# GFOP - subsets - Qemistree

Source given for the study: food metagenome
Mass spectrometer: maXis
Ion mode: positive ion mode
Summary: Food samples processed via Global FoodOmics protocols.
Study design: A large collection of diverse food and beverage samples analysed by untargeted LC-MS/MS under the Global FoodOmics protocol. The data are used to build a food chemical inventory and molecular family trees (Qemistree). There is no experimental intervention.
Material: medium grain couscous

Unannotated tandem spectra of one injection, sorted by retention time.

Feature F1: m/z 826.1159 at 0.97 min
m/z | intensità
:-: | :-:
622.0281 | 100
188.0703 | 27
205.0962 | 17
623.0305 | 14

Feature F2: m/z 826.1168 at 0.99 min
m/z | intensità
:-: | :-:
622.0276 | 100
188.0707 | 29
623.0308 | 19
205.0978 | 16
203.0492 | 4

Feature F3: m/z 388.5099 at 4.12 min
m/z | intensità
:-: | :-:
205.1315 | 100
206.1345 | 17
178.1202 | 16

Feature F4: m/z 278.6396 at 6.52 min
m/z | intensità
:-: | :-:
184.0739 | 100
104.1082 | 49
198.9673 | 42
124.9998 | 33
216.9779 | 30
149.0119 | 26
154.9411 | 26
180.9566 | 23
112.9912 | 22
136.9310 | 20
190.9648 | 20
162.9459 | 16
86.0968 | 16
131.0014 | 16
172.9529 | 16
228.9777 | 13
185.0763 | 12
139.0327 | 12

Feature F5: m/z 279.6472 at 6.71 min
m/z | intensità
:-: | :-:
184.0734 | 100
125.0004 | 79
240.0984 | 39
216.9798 | 24
86.0964 | 23
104.1082 | 22
181.0274 | 20
198.9671 | 20
172.9529 | 15
190.9647 | 15
180.9577 | 14
112.9909 | 14
154.9419 | 13
185.0756 | 12
139.0330 | 12
118.9217 | 10
136.9299 | 10
228.9756 | 8

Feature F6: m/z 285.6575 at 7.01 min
m/z | intensità
:-: | :-:
184.0740 | 100
104.1068 | 40
154.9420 | 26
198.9686 | 26
216.9796 | 25
136.9316 | 22
228.9780 | 22
131.0005 | 19
112.9911 | 18
190.9642 | 18
180.9551 | 17
162.9462 | 16
149.0126 | 15
139.0334 | 15
210.9673 | 13
125.0016 | 11
172.9505 | 11
246.9870 | 9

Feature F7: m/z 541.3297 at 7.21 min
m/z | intensità
:-: | :-:
539.3199 | 100
485.2646 | 27
104.1067 | 9
541.3254 | 9
339.2914 | 8
184.0741 | 6
486.2701 | 4
146.9810 | 4
504.3461 | 4
337.2094 | 3
538.8177 | 3

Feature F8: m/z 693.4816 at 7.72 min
m/z | intensità
:-: | :-:
693.4767 | 100
184.0707 | 4

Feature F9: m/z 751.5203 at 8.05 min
m/z | intensità
:-: | :-:
751.5184 | 100
247.2072 | 5
291.2313 | 3
320.2686 | 3

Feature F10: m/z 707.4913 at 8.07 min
m/z | intensità
:-: | :-:
707.4942 | 100
247.2047 | 4
291.2320 | 3
184.0732 | 2
705.4787 | 2

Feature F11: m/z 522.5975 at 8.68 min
m/z | intensità
:-: | :-:
522.5989 | 100
184.0720 | 11

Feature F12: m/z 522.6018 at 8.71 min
m/z | intensità
:-: | :-:
522.5970 | 100
184.0729 | 12
104.1073 | 4

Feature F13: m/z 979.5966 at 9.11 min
m/z | intensità
:-: | :-:
979.5996 | 100
306.2801 | 14
575.5074 | 8
308.2949 | 7
577.5197 | 7
304.2637 | 6
282.2798 | 5
578.5272 | 4
599.5054 | 4
573.4923 | 4
576.5026 | 3
699.3592 | 2
579.5285 | 2
683.3625 | 2
307.2867 | 2
310.3159 | 2
808.5813 | 2
574.4899 | 1

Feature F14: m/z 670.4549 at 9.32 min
m/z | intensità
:-: | :-:
670.4581 | 100
667.4122 | 7
575.4995 | 4
668.3770 | 4

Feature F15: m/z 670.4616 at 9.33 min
m/z | intensità
:-: | :-:
670.4568 | 100
667.4106 | 6
575.5107 | 6
279.2322 | 4
306.2744 | 4

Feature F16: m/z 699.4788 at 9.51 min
m/z | intensità
:-: | :-:
699.4780 | 100
603.5373 | 23
601.5212 | 15
599.5033 | 6
604.5409 | 6
600.5074 | 6
602.5273 | 5
339.2854 | 5

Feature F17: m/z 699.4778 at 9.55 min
m/z | intensità
:-: | :-:
699.4802 | 100
603.5395 | 13
601.5256 | 10
599.5008 | 7
600.5076 | 6
604.5430 | 5
109.1017 | 5
577.5162 | 3
602.5239 | 3
697.4765 | 3
155.0061 | 3
95.0902 | 3
337.2747 | 3

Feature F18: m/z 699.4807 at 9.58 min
m/z | intensità
:-: | :-:
699.4798 | 100
384.3254 | 31
603.5374 | 19
401.3523 | 18
601.5123 | 16
665.6045 | 13
604.5419 | 9
666.6109 | 8
402.3614 | 7
599.4919 | 7
600.4950 | 7
265.2479 | 7
339.2888 | 7
577.5089 | 7
509.3867 | 6
602.5192 | 5
385.3285 | 4

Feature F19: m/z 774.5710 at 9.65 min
m/z | intensità
:-: | :-:
184.0741 | 100
615.4991 | 22
756.5555 | 15
757.5568 | 7
185.0766 | 6
616.5081 | 6
337.2720 | 4
457.2357 | 4

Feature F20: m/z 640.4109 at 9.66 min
m/z | intensità
:-: | :-:
640.4104 | 100
599.4315 | 10
617.4256 | 5
369.2291 | 4

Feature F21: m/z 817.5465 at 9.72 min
m/z | intensità
:-: | :-:
817.5475 | 100
184.0743 | 81
185.0780 | 6
815.5330 | 5
521.3140 | 5
814.6327 | 4
537.3120 | 4
184.0418 | 4
675.6318 | 4
782.5584 | 3
124.9991 | 3
632.5831 | 3

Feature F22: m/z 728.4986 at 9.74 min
m/z | intensità
:-: | :-:
728.4988 | 100
184.0741 | 5
306.2791 | 4
531.4092 | 3
277.2161 | 2

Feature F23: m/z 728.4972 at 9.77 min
m/z | intensità
:-: | :-:
728.4995 | 100
337.1051 | 9
306.2780 | 5
184.0735 | 4
629.4799 | 4
621.4205 | 3

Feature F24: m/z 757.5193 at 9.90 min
m/z | intensità
:-: | :-:
184.0737 | 100
757.5187 | 24
320.2610 | 4
185.0767 | 4

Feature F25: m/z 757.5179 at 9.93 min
m/z | intensità
:-: | :-:
184.0738 | 100
757.5190 | 42
320.2560 | 4
185.0767 | 3

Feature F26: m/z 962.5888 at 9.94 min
m/z | intensità
:-: | :-:
962.5909 | 100
683.3615 | 5
681.3482 | 5
682.3515 | 2
684.3694 | 1
337.2715 | 1
799.5335 | 1

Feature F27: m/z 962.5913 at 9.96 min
m/z | intensità
:-: | :-:
962.5903 | 100
681.3497 | 7
683.3620 | 6
682.3508 | 3
684.3678 | 3
799.5397 | 1
337.2782 | 1

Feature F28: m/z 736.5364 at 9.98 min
m/z | intensità
:-: | :-:
736.5361 | 100
184.0731 | 31
619.4768 | 4
717.4535 | 4
620.4750 | 3
306.2813 | 3
734.5689 | 3
597.4928 | 3
185.0764 | 2
308.2936 | 2
117.0922 | 2
304.2632 | 2
137.1072 | 1
99.0784 | 1
307.2715 | 1
599.5101 | 1
718.4524 | 1

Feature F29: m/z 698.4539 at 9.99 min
m/z | intensità
:-: | :-:
698.4524 | 100
597.4875 | 54
262.2525 | 27
598.4938 | 27
599.5016 | 21
603.5382 | 14
601.5202 | 12
263.2568 | 11
695.4642 | 10
516.4787 | 7
696.4675 | 7
337.2715 | 7
250.2525 | 6
523.4519 | 6
109.0994 | 5
677.4604 | 5
696.5433 | 5
280.2633 | 4

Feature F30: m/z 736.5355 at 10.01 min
m/z | intensità
:-: | :-:
736.5352 | 100
184.0740 | 18
619.4713 | 7
717.4467 | 3
306.2833 | 3
597.4881 | 3
620.4733 | 2
734.5734 | 2
308.2950 | 2
185.0772 | 2
718.4489 | 1
598.4843 | 1
120.9654 | 1
304.2571 | 1
719.4526 | 1
115.0722 | 1
117.0901 | 1
599.5005 | 1

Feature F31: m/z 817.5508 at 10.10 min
m/z | intensità
:-: | :-:
817.5480 | 100
184.0748 | 49
521.3119 | 9
631.5776 | 5
815.0432 | 5
675.6268 | 4
537.2932 | 3
814.6154 | 3
184.0443 | 3
185.0733 | 3
414.2223 | 3

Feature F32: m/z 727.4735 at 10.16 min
m/z | intensità
:-: | :-:
727.4736 | 100
320.2600 | 4
704.9671 | 4
704.4515 | 3
604.5313 | 2
725.4384 | 2
337.2767 | 2

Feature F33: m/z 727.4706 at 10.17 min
m/z | intensità
:-: | :-:
727.4738 | 100
320.2582 | 5
704.4435 | 3
475.2905 | 3

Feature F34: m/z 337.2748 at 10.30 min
m/z | intensità
:-: | :-:
95.0873 | 100
109.1009 | 92
81.0726 | 75
91.0557 | 52
79.0557 | 43
88.0756 | 42
137.1314 | 40
135.1157 | 38
149.1299 | 38

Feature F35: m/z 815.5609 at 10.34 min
m/z | intensità
:-: | :-:
815.5612 | 100
184.0738 | 18
813.5094 | 11
649.5016 | 5
186.1266 | 2
621.4221 | 2
233.1729 | 2
175.1333 | 2
389.2534 | 2
185.0737 | 1
337.1064 | 1
505.3366 | 1
813.6482 | 1
215.1477 | 1
650.5187 | 1
447.2897 | 1
679.4774 | 1
632.5669 | 1

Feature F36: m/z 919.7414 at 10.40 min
m/z | intensità
:-: | :-:
919.7390 | 100
639.4977 | 13
600.5051 | 6
599.5172 | 5
640.4929 | 5
321.2408 | 4
603.5327 | 4
261.2250 | 3
601.5170 | 3
617.5202 | 3
604.5428 | 2
265.2535 | 2
319.2252 | 2
641.4984 | 2
659.5989 | 2
622.4960 | 2

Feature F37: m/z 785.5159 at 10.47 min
m/z | intensità
:-: | :-:
184.0736 | 100
785.5165 | 70
185.0765 | 4
762.5156 | 3

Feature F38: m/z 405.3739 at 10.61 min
m/z | intensità
:-: | :-:
405.3743 | 100
111.0456 | 14
124.0517 | 8
137.0607 | 5

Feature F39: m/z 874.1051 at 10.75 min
m/z | intensità
:-: | :-:
874.1080 | 100
615.5007 | 7
575.5150 | 4
872.5826 | 4
591.5010 | 3
279.2307 | 3
616.5020 | 3
117.0913 | 2
563.3802 | 2
871.7469 | 2
389.2593 | 2
505.3371 | 2
679.4606 | 2
592.4984 | 2
621.4279 | 2
576.5148 | 2
597.4883 | 2
737.5168 | 1

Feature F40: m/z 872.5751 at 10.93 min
m/z | intensità
:-: | :-:
872.5774 | 100
591.5039 | 11
615.4994 | 9
575.5020 | 8
616.5018 | 6
279.2318 | 4
87.0453 | 3
576.5054 | 3
475.2901 | 3
229.1408 | 3
592.5075 | 3
870.1008 | 3
417.2466 | 3
533.3378 | 2
649.4137 | 2
707.4510 | 2
650.4189 | 2
617.5010 | 2

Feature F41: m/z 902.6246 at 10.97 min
m/z | intensità
:-: | :-:
902.6236 | 100
737.5004 | 3
117.0906 | 2
505.3398 | 2
563.3832 | 2
447.2811 | 2
679.4648 | 2
622.4223 | 2
175.1333 | 2
680.4662 | 2
186.1218 | 2
796.5381 | 2

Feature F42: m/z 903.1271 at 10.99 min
m/z | intensità
:-: | :-:
903.1246 | 100
901.5960 | 6
447.2930 | 4
737.5078 | 4
795.5400 | 3
679.4612 | 3
853.5914 | 3
900.6550 | 3
603.5295 | 2
273.1909 | 2
601.5114 | 2
157.1004 | 2
622.4218 | 2
186.1230 | 2
563.3860 | 2
117.0916 | 2

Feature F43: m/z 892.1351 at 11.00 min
m/z | intensità
:-: | :-:
117.0921 | 100
679.4531 | 66
505.3349 | 62
621.4142 | 59
447.2879 | 58
389.2563 | 53
175.1355 | 51
737.5014 | 48
157.1200 | 48
319.2253 | 45
233.1759 | 37
853.5843 | 36
157.1046 | 35
563.3768 | 35
795.5425 | 33
506.3320 | 32
186.1244 | 30
796.5503 | 29

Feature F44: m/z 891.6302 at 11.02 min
m/z | intensità
:-: | :-:
389.2508 | 100
563.3721 | 92
505.3388 | 92
447.2960 | 90
117.0917 | 77
621.4160 | 75
186.1264 | 74
679.4647 | 72
795.5291 | 69
737.5023 | 64
175.1358 | 58
99.0798 | 47
853.5724 | 41
319.2163 | 39
331.2108 | 38
888.1000 | 37
157.1038 | 33
115.0766 | 30

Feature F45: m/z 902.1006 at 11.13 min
m/z | intensità
:-: | :-:
902.0988 | 100
707.4549 | 5
475.2888 | 4
765.4862 | 3
417.2468 | 3
899.6306 | 3
200.1202 | 2
591.3696 | 2
823.5546 | 2
899.1284 | 2
533.3331 | 2
649.4122 | 2
87.0461 | 2
881.5938 | 1
879.0961 | 1
617.5118 | 1
592.3739 | 1
418.2464 | 1

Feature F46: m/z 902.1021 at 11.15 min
m/z | intensità
:-: | :-:
902.0967 | 100
475.2829 | 3
200.1204 | 3
649.4106 | 3
707.4579 | 2
591.3671 | 2
417.2405 | 2
203.1308 | 2
899.1280 | 2
99.0795 | 2
601.5211 | 2
533.3338 | 2
175.1399 | 2
117.0925 | 2

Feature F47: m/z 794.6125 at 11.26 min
m/z | intensità
:-: | :-:
794.6130 | 100
793.4959 | 3
794.4227 | 1

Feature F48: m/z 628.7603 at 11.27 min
m/z | intensità
:-: | :-:
628.7581 | 100
625.3144 | 7
626.3151 | 6
625.3920 | 5
447.2921 | 5

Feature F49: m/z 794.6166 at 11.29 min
m/z | intensità
:-: | :-:
794.6133 | 100
793.4952 | 10
794.5087 | 9

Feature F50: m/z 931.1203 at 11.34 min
m/z | intensità
:-: | :-:
931.1227 | 100
604.5463 | 4
603.5475 | 4
575.5058 | 4
601.5208 | 3
353.1630 | 3
615.5035 | 3
533.3332 | 3
87.0452 | 3
417.2426 | 3
475.2828 | 2
591.3713 | 2
929.1524 | 2
200.1192 | 2
576.5051 | 2

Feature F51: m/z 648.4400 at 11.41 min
m/z | intensità
:-: | :-:
648.4418 | 100
447.2958 | 3
380.2502 | 3

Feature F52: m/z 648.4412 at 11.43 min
m/z | intensità
:-: | :-:
648.4421 | 100
246.1107 | 2
438.2906 | 2

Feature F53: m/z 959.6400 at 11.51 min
m/z | intensità
:-: | :-:
959.6418 | 100
603.5457 | 6
157.1239 | 3
604.5363 | 3
87.0437 | 3
200.1223 | 3
707.4564 | 2
649.4219 | 2
533.3323 | 2
591.3705 | 2
602.5143 | 2
679.4525 | 2
605.5513 | 2
115.0764 | 2

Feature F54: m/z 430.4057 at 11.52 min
m/z | intensità
:-: | :-:
430.4052 | 100
135.1219 | 4

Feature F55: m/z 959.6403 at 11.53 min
m/z | intensità
:-: | :-:
959.6378 | 100
603.5328 | 8
604.5405 | 4
823.5484 | 3
765.4991 | 3
417.2493 | 3
957.6608 | 3
200.1236 | 2
294.2577 | 2
707.4522 | 2
957.1546 | 2
475.2903 | 2

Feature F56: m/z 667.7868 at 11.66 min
m/z | intensità
:-: | :-:
667.7886 | 100
651.7795 | 3

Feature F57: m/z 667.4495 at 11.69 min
m/z | intensità
:-: | :-:
667.4541 | 100
651.7681 | 3
467.8084 | 2
652.4406 | 2
380.2488 | 2
665.3729 | 2
651.4340 | 2

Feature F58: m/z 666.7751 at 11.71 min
m/z | intensità
:-: | :-:
666.7709 | 100
651.7722 | 10
563.3835 | 10
186.1273 | 7
311.2962 | 6
646.9335 | 6
496.3315 | 6

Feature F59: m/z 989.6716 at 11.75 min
m/z | intensità
:-: | :-:
989.6763 | 100
533.3283 | 3
986.1869 | 3
417.2467 | 3

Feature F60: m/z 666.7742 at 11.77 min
m/z | intensità
:-: | :-:
666.7701 | 100
495.2684 | 68
551.3291 | 40
607.3913 | 38
496.2755 | 35
608.4006 | 22
552.3369 | 19
663.4575 | 16
439.2010 | 15
409.2616 | 14
664.4571 | 12

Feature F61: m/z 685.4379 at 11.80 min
m/z | intensità
:-: | :-:
685.4379 | 100

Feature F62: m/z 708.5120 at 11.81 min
m/z | intensità
:-: | :-:
607.3932 | 100
663.4559 | 96
551.3309 | 84
495.2666 | 52
664.4589 | 41
608.3970 | 35
552.3345 | 28
496.2730 | 18
665.4666 | 10
609.3989 | 9
439.2054 | 7
553.3364 | 7
708.5112 | 6

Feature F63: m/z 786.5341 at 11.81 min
m/z | intensità
:-: | :-:
124.0875 | 100
125.0832 | 38
607.3917 | 23
663.4529 | 21
123.0921 | 18
551.3276 | 17
664.4597 | 11
608.3965 | 11
495.2704 | 11
552.3333 | 6
496.2662 | 3

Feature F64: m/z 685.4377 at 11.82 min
m/z | intensità
:-: | :-:
685.4376 | 100

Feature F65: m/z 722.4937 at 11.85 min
m/z | intensità
:-: | :-:
685.4376 | 100
686.4405 | 25
551.3300 | 16
607.3942 | 15
663.4560 | 12
495.2685 | 12
552.3331 | 6
608.3964 | 6
496.2726 | 5
664.4592 | 5
439.2071 | 4

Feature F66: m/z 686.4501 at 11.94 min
m/z | intensità
:-: | :-:
686.4495 | 100
671.1052 | 6
671.4640 | 4

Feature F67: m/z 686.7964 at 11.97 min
m/z | intensità
:-: | :-:
686.7990 | 100
683.4399 | 4
671.1071 | 4
679.4598 | 3

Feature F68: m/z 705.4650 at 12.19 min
m/z | intensità
:-: | :-:
705.4642 | 100
641.4935 | 7
690.4688 | 6
690.1310 | 6
690.8044 | 5

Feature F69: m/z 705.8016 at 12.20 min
m/z | intensità
:-: | :-:
705.8003 | 100
690.1302 | 6
690.7920 | 6
690.4573 | 5

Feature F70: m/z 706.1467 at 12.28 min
m/z | intensità
:-: | :-:
706.1470 | 100
447.2968 | 2

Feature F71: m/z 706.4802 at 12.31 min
m/z | intensità
:-: | :-:
706.4849 | 100
409.2678 | 3
690.4686 | 3

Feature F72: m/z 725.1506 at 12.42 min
m/z | intensità
:-: | :-:
725.1488 | 100
685.4340 | 9
452.2841 | 6
709.4712 | 5
706.4835 | 5
704.4748 | 5

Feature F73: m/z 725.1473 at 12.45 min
m/z | intensità
:-: | :-:
725.1477 | 100
685.4445 | 10
709.4783 | 3

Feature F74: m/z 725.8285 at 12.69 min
m/z | intensità
:-: | :-:
725.8325 | 100
685.4382 | 9
686.4583 | 3
